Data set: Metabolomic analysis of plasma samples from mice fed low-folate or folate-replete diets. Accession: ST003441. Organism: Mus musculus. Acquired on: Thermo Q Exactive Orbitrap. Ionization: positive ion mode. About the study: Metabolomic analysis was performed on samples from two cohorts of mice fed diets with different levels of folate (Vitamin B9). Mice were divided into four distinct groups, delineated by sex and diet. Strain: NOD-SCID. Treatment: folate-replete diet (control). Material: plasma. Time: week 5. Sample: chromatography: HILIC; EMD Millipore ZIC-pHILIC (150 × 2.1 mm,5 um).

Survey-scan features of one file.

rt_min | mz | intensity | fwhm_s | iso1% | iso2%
5.89 | 195.088 | 1.1e5 | 16 | - | -
5.89 | 843.736 | 9.8e4 | 19 | - | -
5.89 | 168.113 | 8.4e4 | 13 | - | -
5.89 | 401.247 | 6.7e4 | 7 | - | -
5.89 | 92.821 | 6.4e4 | 24 | - | -
5.91 | 841.400 | 2.2e5 | 20 | - | -
5.91 | 100.112 | 1.5e5 | 23 | - | -
5.91 | 212.033 | 7.1e4 | 7 | - | -
5.93 | 167.082 | 2.4e5 | 20 | - | -
5.93 | 102.091 | 1.8e5 | 23 | - | -
5.93 | 240.142 | 1.5e5 | 36 | - | -
5.93 | 160.133 | 1.4e5 | 16 | - | -
5.93 | 186.113 | 1.3e5 | 15 | - | -
5.93 | 92.120 | 8.7e4 | 16 | - | -
5.93 | 830.410 | 8.1e4 | 5 | 138 | -
5.93 | 228.098 | 7.7e4 | 9 | - | -
5.95 | 144.102 | 4.8e5 | 18 | - | -
5.95 | 272.150 | 1.6e5 | 227 | - | -
5.95 | 164.080 | 1.4e5 | 11 | - | -
5.95 | 269.124 | 1.3e5 | 14 | - | -
5.95 | 92.676 | 1.3e5 | 13 | - | -
5.95 | 171.076 | 1.0e5 | 28 | - | -
5.95 | 92.822 | 9.9e4 | 26 | - | -
5.95 | 115.087 | 9.6e4 | 13 | - | -
5.95 | 92.785 | 7.1e4 | 15 | - | -
5.95 | 124.089 | 7.0e4 | 6 | - | -
5.95 | 366.210 | 6.7e4 | 12 | - | -
5.95 | 146.977 | 6.0e4 | 15 | - | -
5.97 | 842.735 | 4.6e5 | 30 | - | -
5.97 | 205.121 | 3.2e5 | 14 | - | -
5.97 | 250.074 | 2.5e5 | 13 | - | -
5.97 | 172.153 | 1.5e5 | 35 | - | -
5.97 | 140.118 | 1.2e5 | 23 | - | -
5.97 | 87.511 | 9.2e4 | 9 | - | -
5.97 | 115.123 | 8.8e4 | 41 | - | -
5.97 | 71.085 | 7.4e4 | 15 | - | -
5.97 | 98.060 | 7.3e4 | 12 | - | -
5.97 | 98.984 | 6.9e4 | 41 | - | -
5.99 | 168.090 | 6.8e5 | 16 | - | -
5.99 | 204.045 | 2.9e5 | 18 | - | -
5.99 | 204.198 | 2.8e5 | 13 | - | -
5.99 | 121.028 | 1.2e5 | 23 | - | -
5.99 | 97.040 | 1.0e5 | 28 | - | -
5.99 | 212.128 | 9.8e4 | 15 | - | -
5.99 | 221.092 | 9.8e4 | 23 | - | -
5.99 | 277.199 | 9.7e4 | 23 | - | -
5.99 | 206.140 | 9.4e4 | 22 | - | -
5.99 | 130.032 | 8.4e4 | 8 | - | -
5.99 | 204.089 | 8.3e4 | 12 | - | -
5.99 | 434.038 | 7.8e4 | 8 | - | -
5.99 | 258.145 | 7.6e4 | 12 | - | -
6.01 | 84.044 | 6.0e5 | 16 | - | -
6.01 | 870.846 | 1.7e5 | 15 | - | -
6.01 | 131.053 | 1.5e5 | 15 | - | -
6.01 | 92.602 | 1.4e5 | 21 | - | -
6.01 | 208.108 | 1.2e5 | 231 | - | -
6.01 | 157.097 | 8.9e4 | 27 | - | -
6.01 | 248.164 | 6.9e4 | 19 | - | -
6.01 | 416.027 | 6.3e4 | 7 | - | -
6.03 | 212.086 | 6.9e5 | 16 | - | -
6.03 | 172.170 | 4.6e5 | 22 | - | -
6.03 | 127.073 | 4.2e5 | 15 | - | -
6.03 | 132.098 | 2.6e5 | 12 | - | -
6.03 | 790.620 | 1.8e5 | 83 | - | -
6.03 | 184.108 | 1.6e5 | 28 | - | -
6.03 | 184.058 | 1.5e5 | 12 | - | -
6.03 | 271.140 | 1.4e5 | 20 | - | -
6.03 | 206.040 | 1.4e5 | 8 | - | -
6.03 | 106.086 | 1.3e5 | 14 | - | -
6.03 | 136.064 | 1.2e5 | 19 | - | -
6.03 | 92.675 | 1.2e5 | 12 | - | -
6.03 | 86.951 | 8.5e4 | 8 | - | -
6.03 | 156.102 | 6.9e4 | 9 | - | -
6.03 | 109.076 | 6.7e4 | 13 | - | -
6.05 | 843.069 | 3.5e5 | 25 | - | -
6.05 | 92.083 | 2.0e5 | 35 | - | -
6.05 | 144.066 | 1.9e5 | 57 | - | -
6.05 | 193.155 | 1.2e5 | 9 | - | -
6.05 | 157.084 | 1.2e5 | 67 | - | -
6.05 | 804.068 | 1.2e5 | 24 | - | -
6.05 | 757.555 | 1.1e5 | 29 | - | -
6.05 | 126.091 | 9.5e4 | 35 | - | -
6.05 | 171.117 | 8.2e4 | 14 | - | -
6.07 | 212.105 | 4.1e5 | 17 | - | -
6.07 | 184.064 | 1.2e5 | 13 | - | -
6.07 | 154.086 | 1.1e5 | 29 | - | -
6.07 | 87.510 | 1.1e5 | 8 | - | -
6.07 | 92.120 | 8.5e4 | 7 | - | -
6.07 | 133.101 | 8.2e4 | 20 | - | -
6.09 | 118.082 | 5.8e5 | 6 | - | -
6.09 | 621.062 | 4.1e5 | 27 | - | -
6.09 | 836.745 | 2.3e5 | 9 | - | -
6.09 | 290.269 | 1.9e5 | 245 | - | -
6.09 | 84.396 | 1.7e5 | 29 | - | -
6.09 | 747.270 | 9.5e4 | 11 | - | -
6.09 | 89.618 | 7.6e4 | 9 | - | -
6.11 | 621.313 | 3.7e5 | 7 | - | -
6.11 | 874.453 | 3.7e5 | 19 | 115 | -
6.11 | 212.013 | 2.8e5 | 25 | - | -
6.11 | 878.270 | 2.3e5 | 6 | - | -
6.11 | 156.077 | 2.3e5 | 21 | - | -
6.11 | 168.077 | 2.2e5 | 15 | - | -
6.11 | 843.404 | 2.1e5 | 36 | - | -
6.11 | 134.106 | 2.1e5 | 18 | - | -
6.11 | 208.154 | 1.6e5 | 90 | - | -
6.11 | 584.282 | 1.5e5 | 23 | - | -
6.11 | 430.157 | 1.5e5 | 7 | - | -
6.11 | 215.103 | 1.3e5 | 73 | - | -
6.11 | 74.087 | 1.3e5 | 8 | - | -
6.11 | 92.676 | 1.2e5 | 18 | - | -
6.11 | 798.731 | 1.1e5 | 22 | - | -
6.11 | 87.175 | 9.7e4 | 54 | - | -
6.11 | 396.916 | 9.7e4 | 26 | - | -
6.11 | 137.027 | 9.6e4 | 7 | - | -
6.11 | 173.117 | 8.6e4 | 18 | - | -
6.11 | 96.064 | 8.4e4 | 30 | - | -
6.11 | 138.066 | 6.6e4 | 13 | - | -
6.12 | 212.084 | 5.6e5 | 28 | - | -
6.12 | 873.784 | 4.5e5 | 15 | 99 | -
6.12 | 872.782 | 3.9e5 | 13 | - | -
6.12 | 118.092 | 3.5e5 | 13 | - | -
6.12 | 87.399 | 2.3e5 | 9 | - | -
6.12 | 800.614 | 1.5e5 | 42 | - | -
6.12 | 313.052 | 1.4e5 | 11 | - | -
6.12 | 537.169 | 9.7e4 | 8 | - | -
6.12 | 410.184 | 8.5e4 | 17 | - | -
6.14 | 502.158 | 2.7e5 | 18 | - | -
6.14 | 309.042 | 2.0e5 | 18 | - | -
6.14 | 366.210 | 1.3e5 | 20 | - | -
6.14 | 221.034 | 1.0e5 | 9 | - | -
6.14 | 133.108 | 9.9e4 | 12 | - | -
6.14 | 138.054 | 8.6e4 | 18 | - | -
6.16 | 118.052 | 5.4e5 | 9 | - | -
6.16 | 91.107 | 2.0e5 | 12 | - | -
6.16 | 118.094 | 1.9e5 | 8 | - | -
6.16 | 873.851 | 1.4e5 | 12 | - | -
6.16 | 142.123 | 1.1e5 | 22 | - | -
6.16 | 245.186 | 1.1e5 | 18 | - | -
6.16 | 87.510 | 1.0e5 | 6 | - | -
6.16 | 234.084 | 1.0e5 | 6 | - | -
6.18 | 138.043 | 4.8e5 | 18 | - | -
6.18 | 332.096 | 3.8e5 | 15 | - | -
6.18 | 420.319 | 3.6e5 | 409 | - | -
6.18 | 396.169 | 1.9e5 | 6 | - | -
6.18 | 416.028 | 1.6e5 | 33 | - | -
6.18 | 763.593 | 1.5e5 | 60 | - | -
6.18 | 811.666 | 1.4e5 | 36 | - | -
6.18 | 132.142 | 1.4e5 | 22 | - | -
6.18 | 175.090 | 1.4e5 | 38 | - | -
6.18 | 135.143 | 1.1e5 | 98 | - | -
6.18 | 297.159 | 1.1e5 | 188 | - | -
6.18 | 331.002 | 1.0e5 | 45 | - | -
6.18 | 86.118 | 9.8e4 | 43 | - | -
6.18 | 124.039 | 8.5e4 | 11 | - | -
6.20 | 559.150 | 4.7e5 | 13 | 25 | -
6.20 | 841.067 | 2.4e5 | 19 | - | -
6.20 | 136.097 | 2.1e5 | 15 | - | -
6.20 | 123.117 | 1.2e5 | 32 | - | -
6.20 | 787.662 | 1.1e5 | 27 | - | -
6.20 | 850.063 | 1.1e5 | 24 | - | -
6.20 | 86.951 | 1.0e5 | 18 | - | -
6.22 | 292.073 | 6.7e5 | 17 | 15 | -
6.22 | 235.165 | 3.0e5 | 12 | - | -
6.22 | 308.047 | 2.7e5 | 20 | - | -
6.22 | 148.060 | 2.5e5 | 13 | - | -
6.22 | 159.028 | 2.3e5 | 17 | - | -
6.22 | 137.051 | 2.1e5 | 13 | - | -
6.22 | 84.508 | 2.0e5 | 14 | - | -
6.22 | 212.113 | 1.6e5 | 17 | - | -
6.22 | 131.090 | 1.5e5 | 41 | - | -
6.22 | 161.096 | 1.3e5 | 17 | - | -
6.22 | 237.196 | 1.3e5 | 36 | - | -
6.22 | 92.639 | 1.2e5 | 20 | - | -
6.22 | 422.184 | 1.2e5 | 79 | - | -
6.22 | 92.602 | 1.1e5 | 15 | - | -
6.22 | 228.123 | 1.0e5 | 39 | - | -
6.24 | 118.053 | 3.7e5 | 8 | - | -
6.24 | 814.627 | 2.7e5 | 39 | - | -
6.24 | 249.153 | 2.1e5 | 17 | - | -
6.24 | 158.118 | 2.0e5 | 65 | - | -
6.24 | 249.185 | 1.4e5 | 50 | - | -
6.24 | 380.173 | 1.3e5 | 8 | - | -
6.24 | 701.558 | 9.7e4 | 9 | - | -
6.24 | 288.191 | 9.6e4 | 9 | - | -
6.26 | 200.184 | 1.3e5 | 19 | - | -
6.26 | 119.035 | 1.2e5 | 12 | - | -
6.26 | 167.034 | 9.1e4 | 20 | - | -
6.26 | 226.180 | 8.5e4 | 17 | - | -
6.28 | 168.069 | 7.3e5 | 22 | - | -
6.28 | 134.081 | 1.9e5 | 22 | - | -
6.28 | 227.103 | 1.7e5 | 11 | - | -
6.28 | 84.508 | 1.7e5 | 12 | - | -
6.28 | 118.078 | 1.1e5 | 8 | - | -
6.28 | 171.109 | 1.1e5 | 22 | - | -
6.28 | 277.199 | 1.0e5 | 7 | - | -
6.30 | 212.105 | 5.5e5 | 15 | - | -
6.30 | 188.079 | 5.0e5 | 11 | - | -
6.30 | 895.778 | 3.4e5 | 11 | - | -
6.30 | 291.155 | 3.4e5 | 14 | - | -
6.30 | 194.022 | 2.1e5 | 18 | - | -
